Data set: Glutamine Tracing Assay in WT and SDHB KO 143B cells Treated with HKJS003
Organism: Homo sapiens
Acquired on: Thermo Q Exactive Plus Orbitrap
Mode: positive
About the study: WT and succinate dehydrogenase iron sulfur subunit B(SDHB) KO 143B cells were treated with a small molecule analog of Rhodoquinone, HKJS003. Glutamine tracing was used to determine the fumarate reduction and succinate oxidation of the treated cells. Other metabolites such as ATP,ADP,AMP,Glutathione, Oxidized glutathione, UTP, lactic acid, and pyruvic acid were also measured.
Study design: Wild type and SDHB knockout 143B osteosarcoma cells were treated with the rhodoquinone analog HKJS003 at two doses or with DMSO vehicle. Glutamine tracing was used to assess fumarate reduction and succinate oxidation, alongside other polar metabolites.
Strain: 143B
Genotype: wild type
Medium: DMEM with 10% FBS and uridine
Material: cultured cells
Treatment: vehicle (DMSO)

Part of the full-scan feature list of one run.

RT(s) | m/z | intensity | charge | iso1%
431 | 114.067 | 8.6e5 | - | -
431 | 83.061 | 5.2e5 | - | -
432 | 162.113 | 2.5e7 | 1 | 8
432 | 203.053 | 5.2e5 | 1 | 8
434 | 173.092 | 5.5e5 | 1 | 11
435 | 146.118 | 9.1e6 | 1 | 7
435 | 160.133 | 8.6e5 | 1 | 8
435 | 144.102 | 5.9e5 | 1 | 9
438 | 175.108 | 1.2e6 | 1 | 9
438 | 188.035 | 7.3e5 | 1 | 6
438 | 104.071 | 7.3e5 | - | -
439 | 74.097 | 1.5e7 | - | -
439 | 166.053 | 4.2e6 | 1 | 6
439 | 88.076 | 3.9e6 | - | -
439 | 149.027 | 4.6e5 | - | -
441 | 114.092 | 5.6e5 | - | -
444 | 269.040 | 3.9e5 | - | -
447 | 247.058 | 1.5e6 | 1 | 8
447 | 168.077 | 7.4e5 | 1 | 7
457 | 338.050 | 8.1e5 | - | -
457 | 717.061 | 6.4e5 | 1 | 8
458 | 713.067 | 1.5e6 | 1 | 8
458 | 711.070 | 1.3e6 | 1 | 7
458 | 446.054 | 6.9e5 | - | -
458 | 499.057 | 6.9e5 | - | -
458 | 340.047 | 6.7e5 | - | -
458 | 444.057 | 6.6e5 | - | -
458 | 709.073 | 6.2e5 | - | -
458 | 497.060 | 5.6e5 | - | -
458 | 448.051 | 4.9e5 | - | -
458 | 501.054 | 4.8e5 | - | -
458 | 336.053 | 4.3e5 | - | -
461 | 282.118 | 6.2e5 | 1 | 13
463 | 212.095 | 1.3e7 | - | -
464 | 74.061 | 3.4e6 | - | -
464 | 289.157 | 8.0e5 | - | -
464 | 214.091 | 6.0e5 | 1 | 8
464 | 205.068 | 5.1e5 | - | -
464 | 96.081 | 4.4e5 | - | -
465 | 247.140 | 5.6e5 | - | -
467 | 164.030 | 1.0e6 | 1 | 5
467 | 263.074 | 6.6e5 | 1 | 8
468 | 250.051 | 8.5e5 | 1 | 11
468 | 194.103 | 6.4e5 | - | -
468 | 406.132 | 5.4e5 | 1 | 19
468 | 260.172 | 5.0e5 | 1 | 13
468 | 229.118 | 3.8e5 | - | -
470 | 102.055 | 9.9e6 | 1 | 5
470 | 234.077 | 5.1e6 | 1 | 8
470 | 176.092 | 4.5e5 | - | -
471 | 120.066 | 4.9e7 | 1 | 4
471 | 74.061 | 9.0e6 | 1 | 3
471 | 88.076 | 4.3e6 | - | -
471 | 139.123 | 1.6e6 | - | -
471 | 203.053 | 1.4e6 | 1 | 8
471 | 213.099 | 1.1e6 | - | -
471 | 391.102 | 1.0e6 | 1 | 14
471 | 97.077 | 4.8e5 | - | -
471 | 214.067 | 4.6e5 | - | -
471 | 380.151 | 4.4e5 | 1 | 27
473 | 74.097 | 1.8e7 | - | -
473 | 113.108 | 2.3e6 | - | -
473 | 335.095 | 1.3e6 | 1 | 12
473 | 251.124 | 8.3e5 | 1 | 11
473 | 146.165 | 7.8e5 | - | -
473 | 86.097 | 5.8e5 | - | -
474 | 72.081 | 9.5e5 | - | -
474 | 90.055 | 9.0e5 | - | -
477 | 88.076 | 4.0e6 | - | -
477 | 258.121 | 7.5e5 | - | -
477 | 468.141 | 4.5e5 | - | -
478 | 280.092 | 3.9e7 | 1 | 9
478 | 296.066 | 5.2e6 | 1 | 8
478 | 221.019 | 8.0e5 | - | -
478 | 491.180 | 5.9e5 | - | -
478 | 86.061 | 5.3e5 | - | -
480 | 397.646 | 1.6e6 | 1 | 22
480 | 269.095 | 1.1e6 | 2 | 30
480 | 405.635 | 3.8e5 | - | -
481 | 104.107 | 7.8e6 | - | -
481 | 526.198 | 7.6e6 | 2 | 53
481 | 88.076 | 3.8e6 | - | -
481 | 336.087 | 1.3e6 | 1 | 15
481 | 261.604 | 4.1e5 | - | -
483 | 132.077 | 1.6e8 | 1 | 4
483 | 537.195 | 1.4e7 | 1 | 22
483 | 284.106 | 2.4e6 | 1 | 10
483 | 91.052 | 2.4e6 | - | -
483 | 654.749 | 2.2e6 | 2 | 67
483 | 794.298 | 2.1e6 | 1 | 32
483 | 133.074 | 2.1e6 | - | -
483 | 259.107 | 1.6e6 | - | -
483 | 262.102 | 1.5e6 | - | -
483 | 553.169 | 9.6e5 | 1 | 22
483 | 665.746 | 7.6e5 | - | -
483 | 83.061 | 7.4e5 | - | -
483 | 125.000 | 7.2e5 | - | -
483 | 283.110 | 6.3e5 | - | -
483 | 361.087 | 5.8e5 | - | -
483 | 534.186 | 5.1e5 | - | -
